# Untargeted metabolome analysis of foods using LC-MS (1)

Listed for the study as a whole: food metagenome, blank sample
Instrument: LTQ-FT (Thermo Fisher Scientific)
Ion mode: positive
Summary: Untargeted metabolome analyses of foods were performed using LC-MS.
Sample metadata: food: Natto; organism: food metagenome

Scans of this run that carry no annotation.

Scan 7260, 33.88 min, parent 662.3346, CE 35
331.1938 / 10%, 349.1836 / 13%, 429.2276 / 12%, 444.2230 / 18%, 462.2176 / 34%, 512.2667 / 30%, 530.2733 / 100%, 531.2752 / 24%, 644.3454 / 96%, 645.3470 / 47%

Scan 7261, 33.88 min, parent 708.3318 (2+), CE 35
313.1832 / 7%, 552.4410 / 32%, 600.6598 / 11%, 609.4482 / 100%, 633.9127 / 12%, 777.5522 / 6%, 891.5350 / 6%, 1103.5238 / 61%, 1104.6816 / 10%, 1217.6134 / 9%

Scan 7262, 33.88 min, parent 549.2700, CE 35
242.1367 / 2%, 313.1938 / 10%, 331.1832 / 100%, 460.3016 / 7%, 500.9819 / 3%, 521.0329 / 2%, 531.2845 / 12%, 537.8731 / 3%, 539.5456 / 3%, 540.4063 / 3%

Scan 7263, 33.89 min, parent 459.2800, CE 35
213.1162 / 29%, 247.0652 / 100%, 267.0851 / 13%, 311.0514 / 8%, 312.1118 / 66%, 328.1498 / 9%, 418.9347 / 8%, 440.2946 / 7%, 441.2259 / 20%, 449.7489 / 15%

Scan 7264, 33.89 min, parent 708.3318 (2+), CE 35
313.1933 / 7%, 552.5404 / 39%, 600.7726 / 12%, 609.5532 / 100%, 634.0972 / 10%, 690.4595 / 6%, 699.4988 / 5%, 1103.5099 / 46%, 1104.5685 / 25%, 1217.5736 / 6%

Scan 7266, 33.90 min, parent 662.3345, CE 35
349.2453 / 14%, 429.2635 / 14%, 444.2313 / 19%, 462.2902 / 33%, 512.2821 / 28%, 513.2922 / 12%, 530.2646 / 100%, 531.2717 / 42%, 644.3486 / 99%, 645.3452 / 64%

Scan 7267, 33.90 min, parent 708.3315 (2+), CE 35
552.4509 / 39%, 600.2086 / 8%, 600.9234 / 6%, 609.5295 / 100%, 633.9052 / 13%, 690.4123 / 8%, 777.4010 / 6%, 1103.5475 / 68%, 1104.6576 / 14%, 1217.5184 / 9%

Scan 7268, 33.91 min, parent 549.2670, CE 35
313.1719 / 10%, 331.2184 / 100%, 460.4214 / 6%, 506.7496 / 3%, 530.3157 / 2%, 531.2476 / 12%, 539.6997 / 4%, 540.4124 / 4%

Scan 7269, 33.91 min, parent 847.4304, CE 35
344.1288 / 40%, 377.1899 / 28%, 568.2979 / 44%, 585.4235 / 79%, 606.2022 / 77%, 734.3636 / 23%, 812.4994 / 19%, 828.6929 / 24%, 829.4866 / 84%, 830.4235 / 100%

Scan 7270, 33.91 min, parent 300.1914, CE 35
116.0410 / 2%, 141.0153 / 16%, 169.0479 / 100%, 187.1212 / 3%, 203.1416 / 6%, 282.1297 / 9%, 291.2902 / 5%

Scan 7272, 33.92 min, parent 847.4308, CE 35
263.1306 / 21%, 344.1146 / 49%, 377.2946 / 22%, 568.4010 / 46%, 585.2888 / 85%, 589.3276 / 24%, 606.2932 / 81%, 828.7509 / 25%, 829.4851 / 67%, 830.4421 / 100%

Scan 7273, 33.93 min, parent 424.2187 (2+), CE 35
263.0956 / 74%, 333.2405 / 33%, 401.3359 / 53%, 406.3500 / 21%, 407.0582 / 35%, 415.4999 / 78%, 568.2556 / 58%, 585.3458 / 100%, 606.2724 / 91%, 734.4536 / 66%

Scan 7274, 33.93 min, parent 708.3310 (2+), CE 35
552.5328 / 36%, 600.8705 / 6%, 609.5309 / 100%, 633.9594 / 7%, 690.4598 / 8%, 691.5800 / 6%, 777.5196 / 5%, 1103.6453 / 48%, 1104.5730 / 27%, 1217.6357 / 7%

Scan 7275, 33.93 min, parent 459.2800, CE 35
213.0695 / 23%, 247.2048 / 100%, 267.2003 / 17%, 312.2081 / 65%, 328.2513 / 18%, 359.3576 / 18%, 418.9901 / 23%, 440.3849 / 36%, 441.2863 / 32%, 449.6935 / 26%

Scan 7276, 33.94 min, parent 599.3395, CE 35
227.0671 / 6%, 240.1050 / 5%, 244.2047 / 4%, 258.1504 / 11%, 356.1768 / 9%, 373.2258 / 8%, 484.2291 / 100%, 581.3477 / 5%, 582.3013 / 6%, 590.0617 / 3%

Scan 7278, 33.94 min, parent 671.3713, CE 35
295.2167 / 3%, 313.2110 / 8%, 430.3080 / 100%, 431.3195 / 17%, 537.1960 / 7%, 554.2736 / 8%, 636.4619 / 3%, 653.4122 / 64%, 654.4035 / 34%, 655.3167 / 3%

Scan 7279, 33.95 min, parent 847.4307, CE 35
344.1543 / 42%, 377.3035 / 23%, 568.3289 / 53%, 585.3450 / 93%, 589.2834 / 24%, 606.3457 / 97%, 734.4632 / 22%, 828.9294 / 22%, 829.6277 / 75%, 830.5345 / 100%

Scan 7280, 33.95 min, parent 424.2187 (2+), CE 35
263.1382 / 71%, 333.2352 / 28%, 377.2325 / 22%, 401.2217 / 33%, 406.5110 / 27%, 415.5473 / 48%, 568.3362 / 43%, 585.3384 / 100%, 606.2449 / 68%, 734.4272 / 47%

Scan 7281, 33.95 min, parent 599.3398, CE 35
227.0832 / 5%, 240.1216 / 5%, 258.1021 / 11%, 355.0947 / 4%, 356.1635 / 8%, 373.2292 / 8%, 484.3008 / 100%, 581.3802 / 7%, 582.3671 / 7%, 589.7507 / 5%

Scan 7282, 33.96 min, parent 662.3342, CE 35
277.0399 / 13%, 388.3421 / 17%, 390.0727 / 13%, 464.2120 / 13%, 518.2700 / 38%, 531.2703 / 21%, 532.2891 / 50%, 645.3549 / 15%, 646.3833 / 100%, 647.4414 / 23%

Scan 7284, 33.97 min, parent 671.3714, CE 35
295.1570 / 3%, 313.2411 / 7%, 413.3715 / 4%, 430.3017 / 100%, 431.3014 / 27%, 537.2287 / 8%, 554.3535 / 5%, 653.4406 / 57%, 654.3897 / 44%, 655.2933 / 5%

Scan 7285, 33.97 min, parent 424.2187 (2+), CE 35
263.1485 / 80%, 333.2162 / 36%, 401.4010 / 56%, 406.4934 / 38%, 415.1567 / 30%, 415.8411 / 38%, 568.3506 / 40%, 585.3743 / 100%, 606.2543 / 74%, 734.3944 / 58%

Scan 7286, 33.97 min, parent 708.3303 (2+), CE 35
552.5300 / 40%, 600.6417 / 11%, 609.5772 / 100%, 634.0563 / 10%, 690.4666 / 7%, 691.5235 / 6%, 699.5734 / 7%, 891.3879 / 6%, 1103.5442 / 39%, 1104.5475 / 19%

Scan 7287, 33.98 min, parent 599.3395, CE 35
227.1157 / 6%, 240.0504 / 5%, 244.1814 / 6%, 258.0669 / 11%, 356.2222 / 8%, 373.2654 / 8%, 484.2500 / 100%, 581.3702 / 7%, 582.2950 / 8%, 589.5682 / 6%

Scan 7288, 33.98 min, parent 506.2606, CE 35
279.1403 / 75%, 325.1548 / 12%, 336.1540 / 100%, 375.1226 / 9%, 393.3420 / 17%, 460.2803 / 22%, 487.3965 / 7%, 488.3320 / 62%, 496.6591 / 7%, 497.4409 / 6%

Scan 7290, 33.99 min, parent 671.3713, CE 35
295.2527 / 3%, 313.1906 / 7%, 412.2739 / 3%, 430.2910 / 100%, 431.2764 / 18%, 537.3016 / 6%, 554.3696 / 6%, 653.4047 / 57%, 654.4020 / 30%, 655.3138 / 4%

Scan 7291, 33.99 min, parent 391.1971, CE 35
173.0829 / 100%, 179.1696 / 4%, 223.1482 / 4%, 226.1644 / 9%, 286.1500 / 5%, 303.3071 / 7%, 347.2637 / 14%, 373.2477 / 5%, 374.2001 / 4%, 382.3602 / 4%

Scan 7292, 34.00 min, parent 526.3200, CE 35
226.9857 / 4%, 244.1817 / 100%, 442.5421 / 2%, 445.3524 / 12%, 451.5475 / 3%, 460.0255 / 4%, 461.2060 / 7%, 499.3771 / 3%, 508.1321 / 59%, 517.0007 / 12%

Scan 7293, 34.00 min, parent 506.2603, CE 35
279.1880 / 67%, 297.2560 / 4%, 325.1681 / 8%, 336.1464 / 100%, 375.2367 / 6%, 393.1986 / 22%, 460.2884 / 15%, 488.2245 / 52%, 489.4113 / 6%, 496.5809 / 5%

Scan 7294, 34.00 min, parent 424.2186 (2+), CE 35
263.1655 / 71%, 377.2383 / 26%, 401.5081 / 40%, 406.5238 / 29%, 407.3638 / 32%, 415.5999 / 63%, 568.2508 / 44%, 585.3430 / 100%, 606.2855 / 68%, 734.4360 / 39%

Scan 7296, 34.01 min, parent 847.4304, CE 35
344.0086 / 36%, 491.2556 / 21%, 568.3447 / 28%, 585.3806 / 71%, 586.4047 / 21%, 589.2868 / 21%, 606.2410 / 66%, 829.4571 / 53%, 830.5157 / 100%, 831.5862 / 25%

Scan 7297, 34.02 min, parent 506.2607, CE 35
279.1616 / 73%, 325.1786 / 11%, 336.2045 / 100%, 367.2922 / 6%, 375.2029 / 8%, 393.2967 / 21%, 460.2847 / 23%, 470.3039 / 6%, 488.3127 / 56%, 496.7529 / 7%

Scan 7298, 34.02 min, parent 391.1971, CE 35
172.9823 / 100%, 179.1706 / 4%, 223.0954 / 7%, 226.1076 / 6%, 286.1399 / 7%, 303.3575 / 8%, 347.3553 / 19%, 373.2021 / 12%, 374.2258 / 6%, 382.9950 / 6%

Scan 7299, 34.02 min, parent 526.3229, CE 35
227.1625 / 4%, 244.1712 / 100%, 388.1476 / 5%, 444.4249 / 3%, 445.3998 / 10%, 460.2665 / 4%, 461.2786 / 4%, 507.7670 / 10%, 508.4213 / 24%, 517.1127 / 10%

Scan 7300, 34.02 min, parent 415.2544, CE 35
171.0494 / 3%, 199.0741 / 13%, 217.1715 / 23%, 298.1876 / 100%, 314.3007 / 10%, 316.1400 / 4%, 369.2182 / 5%, 379.3047 / 3%, 397.2237 / 23%, 405.8424 / 4%

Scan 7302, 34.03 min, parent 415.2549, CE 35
171.0236 / 5%, 199.0114 / 12%, 217.0585 / 22%, 280.1596 / 3%, 298.2226 / 100%, 314.2574 / 8%, 353.4248 / 3%, 369.2871 / 4%, 397.2404 / 24%, 405.8161 / 5%

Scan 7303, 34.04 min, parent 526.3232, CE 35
227.1895 / 3%, 244.1039 / 100%, 445.3170 / 10%, 460.0963 / 3%, 461.2697 / 4%, 499.2779 / 2%, 508.1854 / 40%, 509.0663 / 4%, 516.7766 / 6%, 517.5709 / 4%

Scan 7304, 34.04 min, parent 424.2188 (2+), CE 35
263.1486 / 69%, 333.3498 / 46%, 377.2479 / 39%, 401.5156 / 60%, 406.6566 / 34%, 415.5810 / 89%, 568.3506 / 46%, 585.3723 / 100%, 606.2767 / 69%, 734.3965 / 47%

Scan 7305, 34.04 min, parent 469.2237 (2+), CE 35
249.0373 / 11%, 277.1006 / 30%, 329.8392 / 3%, 331.2436 / 91%, 451.4177 / 6%, 459.6707 / 3%, 460.2811 / 5%, 564.4929 / 3%, 661.4646 / 100%, 662.4382 / 6%

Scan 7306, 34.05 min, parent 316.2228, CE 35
171.1006 / 8%, 199.0364 / 100%, 227.0487 / 18%, 298.1562 / 5%, 306.8125 / 3%

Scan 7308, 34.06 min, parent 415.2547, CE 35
171.1462 / 5%, 199.0918 / 14%, 217.0964 / 23%, 280.1799 / 4%, 298.1855 / 100%, 314.3219 / 10%, 316.1948 / 4%, 369.2391 / 4%, 379.2577 / 4%, 397.2435 / 20%

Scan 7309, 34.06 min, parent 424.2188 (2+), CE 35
263.2118 / 67%, 377.1911 / 40%, 406.7194 / 37%, 407.5135 / 32%, 415.6019 / 69%, 471.3343 / 33%, 568.2960 / 47%, 585.3519 / 100%, 606.2888 / 66%, 734.4307 / 41%

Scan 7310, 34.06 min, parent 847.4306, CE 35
263.0884 / 23%, 343.9613 / 37%, 491.1926 / 30%, 568.3087 / 32%, 585.3447 / 79%, 606.2899 / 76%, 812.4554 / 23%, 829.4851 / 53%, 830.4668 / 100%, 831.5536 / 29%

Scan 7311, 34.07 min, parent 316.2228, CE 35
171.0732 / 9%, 199.0688 / 100%, 227.0538 / 12%, 298.1081 / 3%

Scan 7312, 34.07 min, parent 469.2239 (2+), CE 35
186.1401 / 3%, 249.1161 / 12%, 277.0822 / 30%, 331.2688 / 100%, 451.3268 / 8%, 460.5317 / 5%, 564.4037 / 4%, 603.4882 / 4%, 661.4803 / 97%, 662.5644 / 4%

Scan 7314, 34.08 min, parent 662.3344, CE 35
331.2814 / 8%, 419.1946 / 27%, 420.3110 / 8%, 429.3402 / 10%, 444.2536 / 21%, 462.3301 / 31%, 512.2230 / 24%, 530.2994 / 86%, 644.2426 / 100%, 645.3063 / 16%

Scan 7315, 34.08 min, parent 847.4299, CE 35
263.1780 / 24%, 344.1170 / 28%, 491.1861 / 30%, 568.2787 / 36%, 585.3513 / 78%, 586.4152 / 24%, 606.2470 / 67%, 829.4826 / 60%, 830.4730 / 100%, 831.5585 / 28%

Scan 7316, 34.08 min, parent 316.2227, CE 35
170.9689 / 8%, 198.9914 / 100%, 227.1426 / 9%, 298.2353 / 3%, 307.0704 / 3%

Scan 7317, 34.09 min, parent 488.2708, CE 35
223.1111 / 27%, 228.0938 / 52%, 243.1776 / 32%, 261.0694 / 46%, 357.1335 / 100%, 375.3551 / 16%, 452.2913 / 20%, 470.2080 / 82%, 471.2992 / 26%, 479.3318 / 27%

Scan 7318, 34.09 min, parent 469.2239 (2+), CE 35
249.1418 / 10%, 277.0605 / 28%, 331.2701 / 90%, 451.2542 / 4%, 460.2139 / 8%, 564.4794 / 4%, 661.4465 / 100%, 662.5251 / 4%

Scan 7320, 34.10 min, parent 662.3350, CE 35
349.1815 / 11%, 419.2737 / 38%, 420.3174 / 14%, 429.3465 / 11%, 444.2139 / 19%, 462.2195 / 27%, 512.2944 / 28%, 530.3209 / 88%, 644.2806 / 100%, 645.3272 / 15%

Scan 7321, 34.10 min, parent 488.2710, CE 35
223.0626 / 16%, 228.1152 / 55%, 243.1448 / 34%, 261.1609 / 30%, 357.1765 / 100%, 369.3488 / 16%, 375.3136 / 20%, 470.3174 / 66%, 471.2441 / 24%, 479.3865 / 26%

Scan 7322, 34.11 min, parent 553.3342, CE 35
227.1375 / 5%, 244.0956 / 100%, 284.1935 / 5%, 357.2234 / 27%, 454.3281 / 6%, 487.3787 / 3%, 535.3599 / 8%, 536.3848 / 9%, 543.7275 / 6%, 544.8055 / 4%

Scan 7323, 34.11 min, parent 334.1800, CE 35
187.0427 / 30%, 217.1208 / 18%, 245.0381 / 100%, 316.2870 / 7%

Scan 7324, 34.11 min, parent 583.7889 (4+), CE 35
486.9866 / 20%, 515.0235 / 11%, 519.6658 / 13%, 529.6919 / 29%, 570.6804 / 9%, 572.7534 / 14%, 610.9991 / 100%, 654.0466 / 11%, 692.4667 / 29%, 1989.5162 / 17%

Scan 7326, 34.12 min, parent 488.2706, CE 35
223.1503 / 25%, 228.0544 / 60%, 243.1583 / 37%, 261.1060 / 39%, 357.1428 / 100%, 375.3472 / 30%, 452.2547 / 25%, 470.2755 / 99%, 471.2954 / 23%, 479.2805 / 29%

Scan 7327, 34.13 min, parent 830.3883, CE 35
314.2941 / 26%, 499.2827 / 40%, 517.3286 / 100%, 695.3552 / 71%, 696.3642 / 70%, 713.3087 / 79%, 795.3864 / 34%, 811.5854 / 33%, 812.4649 / 95%, 813.5045 / 30%

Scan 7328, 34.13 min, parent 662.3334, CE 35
419.2490 / 57%, 420.3785 / 17%, 429.3090 / 15%, 444.2299 / 18%, 462.2236 / 29%, 512.2063 / 33%, 530.2189 / 98%, 643.6390 / 18%, 644.3583 / 100%, 645.3668 / 20%

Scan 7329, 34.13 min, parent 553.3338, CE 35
227.1271 / 5%, 244.1341 / 100%, 284.1945 / 5%, 357.2531 / 33%, 407.4070 / 4%, 454.3060 / 5%, 535.2106 / 5%, 536.3415 / 9%, 541.6450 / 5%, 543.7787 / 4%

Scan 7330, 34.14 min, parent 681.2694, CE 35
391.1948 / 16%, 392.1816 / 20%, 419.1692 / 21%, 528.1127 / 18%, 546.3227 / 41%, 563.2491 / 77%, 564.3716 / 100%, 645.3376 / 24%, 662.3104 / 28%, 663.3118 / 47%

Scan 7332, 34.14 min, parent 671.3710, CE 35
295.2406 / 2%, 313.1765 / 7%, 412.2732 / 5%, 430.3046 / 100%, 537.2275 / 6%, 554.3765 / 8%, 636.2258 / 4%, 652.8838 / 5%, 653.4859 / 61%, 654.4379 / 9%

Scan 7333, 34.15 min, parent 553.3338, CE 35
227.1991 / 5%, 244.1240 / 100%, 284.2027 / 5%, 310.2433 / 4%, 357.3425 / 34%, 407.2947 / 4%, 454.3109 / 5%, 534.1776 / 6%, 535.1848 / 9%, 536.2401 / 10%

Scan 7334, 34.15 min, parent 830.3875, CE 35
314.2967 / 23%, 499.1736 / 38%, 517.2767 / 87%, 695.3589 / 77%, 696.3509 / 60%, 713.4208 / 89%, 716.2929 / 21%, 795.4141 / 22%, 812.3964 / 100%, 813.3563 / 30%

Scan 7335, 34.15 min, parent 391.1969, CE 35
173.0350 / 100%, 223.0869 / 3%, 226.0213 / 23%, 262.1161 / 3%, 315.9410 / 3%, 320.1331 / 4%, 373.4057 / 7%, 374.3339 / 10%, 382.6993 / 7%

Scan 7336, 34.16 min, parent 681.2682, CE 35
391.2050 / 16%, 392.2774 / 23%, 419.2165 / 23%, 528.2303 / 15%, 546.1979 / 44%, 563.2535 / 93%, 564.2920 / 100%, 645.2934 / 27%, 662.3434 / 36%, 663.3261 / 61%

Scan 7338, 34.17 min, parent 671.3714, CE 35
313.1497 / 9%, 412.3077 / 4%, 430.2895 / 100%, 519.1523 / 3%, 536.5536 / 3%, 537.2315 / 6%, 554.3338 / 6%, 636.3695 / 3%, 653.4017 / 68%, 654.3869 / 11%

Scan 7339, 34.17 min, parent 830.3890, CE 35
314.2388 / 26%, 499.2364 / 33%, 517.2374 / 77%, 695.3835 / 86%, 696.3981 / 55%, 713.3529 / 82%, 795.4817 / 28%, 811.4957 / 25%, 812.4495 / 100%, 813.4893 / 35%

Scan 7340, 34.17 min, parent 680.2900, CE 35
262.0968 / 10%, 391.2689 / 19%, 419.2695 / 20%, 528.0828 / 10%, 545.3591 / 10%, 546.3192 / 20%, 563.2270 / 100%, 645.3143 / 20%, 662.3619 / 34%, 663.3890 / 24%

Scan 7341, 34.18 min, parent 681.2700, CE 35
391.2247 / 19%, 392.2292 / 23%, 419.2000 / 20%, 546.2422 / 40%, 563.2764 / 90%, 564.2405 / 100%, 582.2189 / 13%, 645.2800 / 21%, 662.4481 / 38%, 663.3173 / 46%

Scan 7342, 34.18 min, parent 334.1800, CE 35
187.0507 / 36%, 217.0371 / 21%, 245.0915 / 100%, 316.2169 / 8%

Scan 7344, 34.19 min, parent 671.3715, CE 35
295.1904 / 3%, 313.2269 / 7%, 412.2347 / 4%, 430.2728 / 100%, 519.2347 / 3%, 537.2151 / 6%, 554.3768 / 7%, 636.4714 / 4%, 653.4084 / 71%, 654.3843 / 10%

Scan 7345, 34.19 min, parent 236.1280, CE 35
190.0783 / 100%, 218.0809 / 3%

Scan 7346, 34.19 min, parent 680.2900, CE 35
262.0618 / 9%, 391.2341 / 19%, 419.1770 / 22%, 528.2027 / 9%, 546.2590 / 25%, 563.2195 / 100%, 645.3974 / 21%, 661.8284 / 14%, 662.5173 / 29%, 663.4318 / 17%

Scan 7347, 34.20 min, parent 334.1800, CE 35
187.0592 / 33%, 217.0594 / 22%, 245.0529 / 100%, 316.2053 / 6%

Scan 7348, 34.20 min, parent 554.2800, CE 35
244.1012 / 85%, 245.2176 / 8%, 258.1643 / 10%, 276.1137 / 7%, 348.1793 / 16%, 357.2310 / 26%, 417.1261 / 19%, 435.2748 / 15%, 518.2397 / 100%, 536.2313 / 50%

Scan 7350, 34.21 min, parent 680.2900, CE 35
262.1873 / 10%, 391.1439 / 15%, 419.2822 / 23%, 528.2714 / 10%, 545.4616 / 8%, 546.3701 / 21%, 563.1901 / 100%, 645.4158 / 24%, 662.2188 / 38%, 663.2513 / 22%

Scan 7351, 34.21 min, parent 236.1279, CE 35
190.0503 / 100%, 218.1486 / 3%

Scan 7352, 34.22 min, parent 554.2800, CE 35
244.1256 / 83%, 245.1856 / 9%, 258.0906 / 11%, 276.0528 / 9%, 348.1710 / 15%, 357.2316 / 25%, 417.1676 / 20%, 435.1520 / 13%, 518.3035 / 100%, 536.1786 / 59%

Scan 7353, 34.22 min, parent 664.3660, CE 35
257.1801 / 15%, 275.1364 / 24%, 277.1430 / 37%, 388.3203 / 42%, 390.1046 / 30%, 405.2466 / 14%, 518.2242 / 100%, 645.4536 / 18%, 646.4050 / 35%, 647.3347 / 29%

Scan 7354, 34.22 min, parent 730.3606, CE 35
385.2512 / 16%, 496.2700 / 6%, 524.1948 / 32%, 542.2148 / 23%, 544.3687 / 8%, 623.3342 / 95%, 641.3397 / 100%, 691.8642 / 6%, 694.3787 / 13%, 712.2418 / 44%

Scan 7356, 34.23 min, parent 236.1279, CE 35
190.0781 / 100%, 218.1612 / 3%

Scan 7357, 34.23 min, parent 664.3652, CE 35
242.0585 / 14%, 257.1289 / 17%, 258.0657 / 12%, 275.1912 / 29%, 277.0367 / 31%, 388.2876 / 41%, 390.1411 / 29%, 518.2025 / 100%, 646.4364 / 28%, 647.4145 / 25%

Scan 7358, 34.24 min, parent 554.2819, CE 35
244.1148 / 94%, 258.1767 / 11%, 276.0502 / 8%, 348.2605 / 20%, 357.2183 / 28%, 417.1707 / 16%, 435.1992 / 18%, 488.0580 / 20%, 518.2725 / 100%, 536.3015 / 70%

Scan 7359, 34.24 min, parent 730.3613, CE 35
385.3867 / 17%, 496.2773 / 7%, 524.2804 / 36%, 542.2755 / 23%, 544.4676 / 6%, 623.3493 / 100%, 641.3328 / 100%, 694.3214 / 16%, 711.7280 / 6%, 712.3992 / 38%

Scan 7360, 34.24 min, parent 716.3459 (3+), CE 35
314.1865 / 39%, 452.1477 / 17%, 581.2960 / 29%, 599.3788 / 100%, 697.5557 / 19%, 698.4137 / 52%, 937.2825 / 44%, 1935.3376 / 18%, 1937.9200 / 17%, 1974.4642 / 37%

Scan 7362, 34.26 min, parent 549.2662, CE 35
313.1955 / 9%, 331.2031 / 100%, 460.2286 / 8%, 530.3680 / 2%, 531.3865 / 9%

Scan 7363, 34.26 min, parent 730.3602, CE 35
385.3615 / 13%, 496.1862 / 6%, 522.2159 / 5%, 524.2877 / 30%, 542.3340 / 21%, 623.3096 / 93%, 641.3300 / 100%, 694.4399 / 14%, 711.6468 / 7%, 712.3860 / 34%

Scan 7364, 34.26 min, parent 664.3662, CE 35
242.1142 / 13%, 257.1534 / 16%, 258.1686 / 12%, 275.0979 / 31%, 277.0664 / 39%, 388.2466 / 50%, 390.1592 / 28%, 518.1995 / 100%, 646.3458 / 32%, 647.3171 / 28%

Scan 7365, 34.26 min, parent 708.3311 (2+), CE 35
313.1813 / 6%, 552.4687 / 26%, 600.6428 / 13%, 609.4720 / 100%, 633.9831 / 15%, 691.1907 / 8%, 891.5696 / 6%, 1103.5594 / 60%, 1104.5408 / 14%, 1217.5549 / 12%

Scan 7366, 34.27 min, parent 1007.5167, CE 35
342.2795 / 4%, 419.2701 / 3%, 518.4025 / 6%, 536.4319 / 100%, 635.4028 / 5%, 803.4594 / 13%, 864.4430 / 6%, 890.5605 / 17%, 971.5449 / 5%, 989.4990 / 41%

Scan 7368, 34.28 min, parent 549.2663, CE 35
313.2064 / 9%, 331.1874 / 100%, 460.2996 / 8%, 530.3886 / 2%, 531.3177 / 10%

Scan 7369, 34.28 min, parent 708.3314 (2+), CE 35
313.1637 / 7%, 552.4560 / 36%, 600.5754 / 9%, 609.3723 / 100%, 610.0546 / 23%, 625.3538 / 5%, 634.0690 / 20%, 1103.5581 / 71%, 1104.6313 / 28%, 1217.6056 / 17%

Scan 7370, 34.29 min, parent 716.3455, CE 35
314.2218 / 42%, 403.1901 / 12%, 424.2829 / 10%, 452.1548 / 17%, 555.5761 / 12%, 581.3884 / 34%, 599.3257 / 100%, 667.9536 / 13%, 680.2814 / 14%, 698.3273 / 62%

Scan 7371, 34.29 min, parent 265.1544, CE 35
118.0277 / 2%, 120.0170 / 100%, 219.1688 / 47%, 247.0211 / 20%, 248.1995 / 4%

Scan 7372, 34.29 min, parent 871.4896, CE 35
331.2375 / 17%, 428.1169 / 13%, 523.1995 / 10%, 524.3207 / 19%, 541.2986 / 100%, 557.3340 / 30%, 572.4509 / 10%, 659.3712 / 11%, 725.3944 / 12%, 853.3388 / 23%

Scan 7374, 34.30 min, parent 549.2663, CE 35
242.1700 / 2%, 313.1673 / 10%, 331.1779 / 100%, 460.2181 / 8%, 476.7195 / 2%, 530.4882 / 3%, 531.3726 / 9%, 537.7014 / 2%

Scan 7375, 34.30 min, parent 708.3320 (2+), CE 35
313.2127 / 5%, 552.3676 / 23%, 552.9965 / 5%, 600.6064 / 13%, 609.4860 / 100%, 634.1124 / 17%, 891.5615 / 5%, 1103.5103 / 57%, 1104.6388 / 17%, 1217.5515 / 12%

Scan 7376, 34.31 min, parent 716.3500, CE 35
314.2862 / 39%, 403.2629 / 15%, 424.3033 / 7%, 452.1260 / 10%, 500.2995 / 7%, 581.3392 / 32%, 599.3021 / 100%, 662.3738 / 7%, 680.3490 / 10%, 698.3829 / 50%

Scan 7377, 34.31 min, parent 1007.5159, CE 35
324.1923 / 3%, 342.1898 / 3%, 518.4388 / 5%, 536.4093 / 100%, 635.4125 / 5%, 803.4980 / 13%, 864.5214 / 5%, 890.4801 / 19%, 971.5359 / 5%, 989.5024 / 29%

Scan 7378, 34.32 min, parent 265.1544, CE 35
118.0376 / 2%, 119.9065 / 100%, 219.1055 / 52%, 247.0134 / 25%, 248.1731 / 4%
